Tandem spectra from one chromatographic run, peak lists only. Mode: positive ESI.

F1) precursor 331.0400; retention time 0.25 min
peak Mass abundance
1 56.9653 506
2 78.0521 46
3 80.9480 834
4 82.9451 684
5 96.9218 1000
6 98.9188 335
7 128.0011 53
8 140.0681 258
9 142.0175 65
10 144.0328 112
11 162.0073 54
12 164.0227 75
13 199.0752 291
14 201.0558 63
15 211.0700 108
16 211.1050 197
17 211.9963 52
18 214.8932 70
19 217.0851 72
20 225.0542 539
21 243.0652 755
22 243.7295 48
23 261.0748 97
24 269.0432 343
25 287.0545 849
26 288.1546 99
27 305.0647 276

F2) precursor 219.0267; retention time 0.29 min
peak Mass abundance
1 62.9821 64
2 82.9450 1000
3 85.0285 68
4 86.9931 39
5 90.9766 248
6 98.9753 86
7 116.9857 90
8 130.1229 35
9 134.9969 57
10 159.0504 385
11 162.0500 57
12 172.9524 34
13 177.0609 278

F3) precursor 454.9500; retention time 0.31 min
peak Mass abundance
1 80.9479 426
2 96.9218 90
3 162.0498 31
4 381.0212 32
5 396.9904 1000
6 418.9817 227
7 454.9489 68

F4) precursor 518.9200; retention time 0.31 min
peak Mass abundance
1 80.9480 173
2 403.0076 1000
3 404.0080 103
4 460.9670 253
5 465.1255 38

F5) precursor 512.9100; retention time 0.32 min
peak Mass abundance
1 59.0207 37
2 62.9626 40
3 80.9479 414
4 96.9219 82
5 100.9417 43
6 205.1176 52
7 222.8950 53
8 324.0322 53
9 381.0240 113
10 396.9902 1000
11 402.7913 53
12 454.9469 347

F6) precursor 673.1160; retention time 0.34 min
peak Mass abundance
1 199.9904 70
2 204.0242 61
3 279.0560 41
4 315.0791 782
5 337.0616 1000
6 338.0634 48
7 381.0257 285

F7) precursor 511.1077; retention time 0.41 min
peak Mass abundance
1 56.9652 34
2 225.0549 134
3 243.0654 200
4 261.0745 40
5 269.0444 57
6 287.0552 363
7 305.0646 130
8 331.0443 1000
9 332.0452 35
10 349.0530 41

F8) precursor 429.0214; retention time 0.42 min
peak Mass abundance
1 56.9652 63
2 199.0760 65
3 225.0548 274
4 243.0650 295
5 261.0753 72
6 269.0443 176
7 287.0544 533
8 305.0652 206
9 331.0442 1000
10 349.0561 59

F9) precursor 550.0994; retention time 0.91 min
peak Mass abundance
1 51.9753 48
2 55.9678 49
3 112.0995 69
4 136.1353 62
5 146.0597 124
6 152.8315 61
7 165.2161 74
8 188.0706 1000
9 195.9249 64
10 205.0966 334
11 263.7701 61
12 479.7532 67

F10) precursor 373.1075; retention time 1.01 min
peak Mass abundance
1 90.9361 62
2 102.8813 60
3 217.0659 104
4 261.0545 1000
5 279.0645 388
6 313.1247 451
7 338.8577 88

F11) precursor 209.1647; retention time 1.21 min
peak Mass abundance
1 55.0547 257
2 82.0651 140
3 83.0856 327
4 100.1122 1000
5 110.0601 88
6 127.0864 98
7 135.0354 71
8 139.0860 147
9 149.0601 117
10 209.1662 711

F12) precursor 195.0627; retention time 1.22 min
peak Mass abundance
1 58.0656 339
2 71.9520 66
3 107.0494 35
4 113.9637 270
5 131.9741 112
6 135.0439 1000
7 136.0470 166
8 172.9532 31
9 195.0628 133

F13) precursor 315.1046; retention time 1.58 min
peak Mass abundance
1 58.0180 437
2 86.9366 374
3 182.0433 844
4 216.1222 1000
5 272.1112 465
6 279.2501 529

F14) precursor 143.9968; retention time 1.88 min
peak Mass abundance
1 78.9974 31
2 84.9597 1000
3 97.0076 222
4 102.0129 32
5 102.9702 219
6 120.0235 529
7 120.9808 99
8 122.0191 526

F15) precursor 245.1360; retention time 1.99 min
peak Mass abundance
1 85.0284 326
2 107.0357 59
3 178.0269 57
4 195.2443 63
5 221.9324 66
6 245.1354 1000

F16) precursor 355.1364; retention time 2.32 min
peak Mass abundance
1 61.0002 41
2 190.1227 218
3 215.8764 62
4 266.7287 53
5 355.1364 1000

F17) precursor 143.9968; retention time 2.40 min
peak Mass abundance
1 60.9581 34
2 78.9972 41
3 84.9598 1000
4 97.0076 236
5 102.0130 38
6 102.9702 198
7 120.0235 549
8 120.9808 103
9 122.0192 713

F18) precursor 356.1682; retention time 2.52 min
peak Mass abundance
1 64.0841 30
2 91.1160 34
3 91.9126 57
4 187.8338 36
5 356.1696 1000

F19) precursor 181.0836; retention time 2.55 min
peak Mass abundance
1 56.9653 824
2 73.0854 72
3 79.8871 58
4 97.9912 378
5 116.0018 460
6 116.9721 1000
7 134.0125 353
8 135.0076 90
9 135.0802 77
10 140.0679 368
11 140.9512 177
12 148.9621 116
13 152.0240 80
14 181.0832 113

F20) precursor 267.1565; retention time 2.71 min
peak Mass abundance
1 117.0570 132
2 143.0727 86
3 145.0524 21
4 169.0512 14
5 197.9735 28
6 203.0215 22
7 224.9728 56
8 225.9683 421
9 267.1560 1000

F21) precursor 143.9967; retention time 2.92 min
peak Mass abundance
1 78.9972 56
2 79.0179 91
3 84.9597 990
4 88.0231 60
5 97.0076 318
6 102.0131 59
7 102.9701 260
8 120.0235 799
9 120.9806 108
10 122.0191 1000

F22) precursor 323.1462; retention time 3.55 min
peak Mass abundance
1 87.8685 56
2 105.9772 67
3 144.1538 54
4 212.8993 66
5 289.0917 63
6 290.1754 59
7 323.1469 1000

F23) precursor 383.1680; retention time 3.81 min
peak Mass abundance
1 63.9543 69
2 80.9482 67
3 90.0934 65
4 110.0712 114
5 298.3162 80
6 305.9515 77
7 383.1670 1000

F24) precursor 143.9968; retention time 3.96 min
peak Mass abundance
1 56.9652 57
2 60.9581 85
3 79.0180 282
4 84.9597 805
5 88.0232 188
6 97.0076 272
7 102.9701 212
8 120.0235 622
9 120.9804 59
10 121.9660 30
11 122.0191 1000

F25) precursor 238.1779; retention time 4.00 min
peak Mass abundance
1 69.0450 646
2 81.0700 34
3 95.0854 50
4 109.1011 45
5 238.1776 1000

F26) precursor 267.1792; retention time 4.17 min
peak Mass abundance
1 53.9149 27
2 59.0232 36
3 83.0217 210
4 84.0810 47
5 94.9657 35
6 96.8618 34
7 178.1301 34
8 207.1467 250
9 225.1107 127
10 267.1785 1000

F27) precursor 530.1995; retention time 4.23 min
peak Mass abundance
1 65.0550 41
2 78.9691 41
3 141.1509 39
4 149.8863 43
5 154.9322 56
6 172.9425 578
7 190.9534 368
8 195.9583 292
9 210.8633 39
10 213.9691 283
11 229.2310 44
12 335.8937 44
13 345.1750 92
14 407.1209 71
15 425.1310 344
16 443.1411 1000

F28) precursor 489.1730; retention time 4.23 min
peak Mass abundance
1 56.9653 35
2 69.9526 31
3 154.9324 68
4 172.9432 276
5 190.9528 197
6 195.9586 107
7 213.9688 52
8 236.8702 40
9 327.1631 69
10 345.1744 145
11 363.1835 41
12 407.1189 170
13 425.1286 359
14 443.1408 1000
15 444.1433 111

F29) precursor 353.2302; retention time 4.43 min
peak Mass abundance
1 65.9117 45
2 161.1329 93
3 185.8071 51
4 234.2615 60
5 255.2111 133
6 346.0854 57
7 353.2284 1000

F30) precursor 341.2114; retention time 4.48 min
peak Mass abundance
1 67.0545 363
2 69.0337 152
3 79.0543 373
4 81.0701 554
5 91.0542 186
6 93.0699 519
7 95.0854 346
8 105.0699 188
9 107.0490 405
10 107.0856 474
11 119.0855 206
12 121.0650 169
13 121.1011 594
14 133.0645 531
15 135.1167 511
16 145.0650 276
17 145.1009 157
18 147.0803 514
19 147.1167 189
20 149.1322 143
21 151.0387 316
22 157.0640 235
23 159.0804 158
24 159.1169 166
25 161.0598 152
26 191.0704 146
27 323.1991 389
28 341.2134 1000

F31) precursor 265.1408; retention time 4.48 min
peak Mass abundance
1 54.9459 42
2 64.0221 49
3 154.0881 67
4 157.0729 59
5 220.2060 106
6 248.2004 256
7 265.1409 1000

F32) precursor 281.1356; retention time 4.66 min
peak Mass abundance
1 76.0090 67
2 92.0335 64
3 281.1350 1000

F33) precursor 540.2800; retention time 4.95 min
peak Mass abundance
1 57.9622 40
2 80.0200 37
3 94.9232 44
4 107.0492 182
5 121.1018 55
6 133.0648 257
7 140.9906 44
8 147.0805 1000
9 161.0961 51
10 283.2065 87
11 301.2154 221

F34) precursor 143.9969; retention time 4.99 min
peak Mass abundance
1 56.9652 144
2 60.9581 113
3 62.9295 174
4 70.0129 61
5 79.0180 693
6 84.9598 714
7 88.0231 482
8 97.0077 160
9 102.9703 156
10 103.9555 100
11 120.0234 308
12 120.9648 95
13 120.9810 40
14 121.9660 1000
15 122.0192 815

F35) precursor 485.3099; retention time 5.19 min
peak Mass abundance
1 56.0007 25
2 81.0793 21
3 365.7872 28
4 485.3087 1000

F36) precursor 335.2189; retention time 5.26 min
peak Mass abundance
1 89.1056 63
2 316.2628 89
3 335.2189 1000

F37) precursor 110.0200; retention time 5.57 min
peak Mass abundance
1 67.0545 59
2 77.9989 32
3 87.0040 1000
4 96.0092 128

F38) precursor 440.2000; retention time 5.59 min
peak Mass abundance
1 361.4468 186
2 421.9012 183
3 440.2031 1000

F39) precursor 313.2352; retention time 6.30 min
peak Mass abundance
1 84.9596 104
2 88.0444 48
3 144.8408 46
4 192.9103 194
5 210.9213 83
6 248.8992 418
7 266.9105 285
8 289.2701 60
9 313.2355 1000

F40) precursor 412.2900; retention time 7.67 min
peak Mass abundance
1 129.0547 108
2 376.3181 1000
3 377.3221 111

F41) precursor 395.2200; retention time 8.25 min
peak Mass abundance
1 116.9717 357
2 116.9844 188
3 130.9999 139
4 143.0000 58
5 145.0154 153
6 157.0156 164
7 158.9951 301
8 170.9948 145
9 171.0311 62
10 173.0109 523
11 174.9898 653
12 177.0058 436
13 181.0519 190
14 185.0104 148
15 187.0264 204
16 189.0055 653
17 191.0198 107
18 195.0675 138
19 199.0262 141
20 203.0212 235
21 313.1656 382
22 330.1794 267
23 331.1774 1000
24 332.1801 81
25 348.1895 125
26 349.1892 499
27 354.1918 56
28 367.1995 135

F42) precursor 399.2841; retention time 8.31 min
peak Mass abundance
1 55.0546 57
2 57.0703 146
3 83.0854 75
4 118.0447 60
5 165.9091 83
6 169.9190 73
7 199.0725 171
8 399.2853 1000

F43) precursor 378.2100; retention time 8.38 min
peak Mass abundance
1 72.9375 49
2 135.9207 61
3 226.0142 54
4 331.1346 58
5 333.1504 78
6 335.1662 501
7 337.1821 986
8 355.1927 1000

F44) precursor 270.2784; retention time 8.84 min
peak Mass abundance
1 60.0167 162
2 71.0858 198
3 104.9839 215
4 130.0889 210
5 211.0868 1000
6 211.1239 334
7 212.1301 927
8 253.0957 252
9 270.2776 328

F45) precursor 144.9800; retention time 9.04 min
peak Mass abundance
1 62.9294 184
2 103.9555 115
3 120.9649 32
4 121.9661 1000
5 144.9820 43

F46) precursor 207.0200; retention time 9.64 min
peak Mass abundance
1 115.9640 1000
2 116.9719 32
3 133.9745 325
4 156.9905 47
5 165.9909 74
6 184.0015 114

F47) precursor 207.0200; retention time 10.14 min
peak Mass abundance
1 115.9639 1000
2 116.9718 71
3 133.9745 324
4 156.9901 62
5 165.9911 92
6 184.0015 113

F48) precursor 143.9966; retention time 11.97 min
peak Mass abundance
1 56.9652 154
2 60.9581 128
3 61.9280 50
4 62.9294 174
5 70.0128 152
6 79.0180 1000
7 84.9597 689
8 88.0231 642
9 97.0077 42
10 98.0963 31
11 102.9702 169
12 103.9555 87
13 116.9719 33
14 118.9673 34
15 119.9675 37
16 120.0237 87
17 120.9648 271
18 120.9800 79
19 121.9660 922
20 122.0191 281

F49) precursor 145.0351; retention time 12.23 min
peak Mass abundance
1 62.9294 63
2 84.9597 129
3 97.0075 91
4 102.9700 41
5 121.9660 299
6 122.0190 1000

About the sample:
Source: Homo sapiens
Mass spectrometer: Q Exactive
Preparation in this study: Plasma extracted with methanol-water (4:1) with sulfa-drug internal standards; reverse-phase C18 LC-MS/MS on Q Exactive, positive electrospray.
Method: C18 positive mode Q Exactive
Extract: methanol-water (4:1)
Clinical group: sleep deprivation
Material: blood plasma
Sampling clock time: 5:20
Time: Visit1
Title: ONR Primary - Human-Plasma
MassIVE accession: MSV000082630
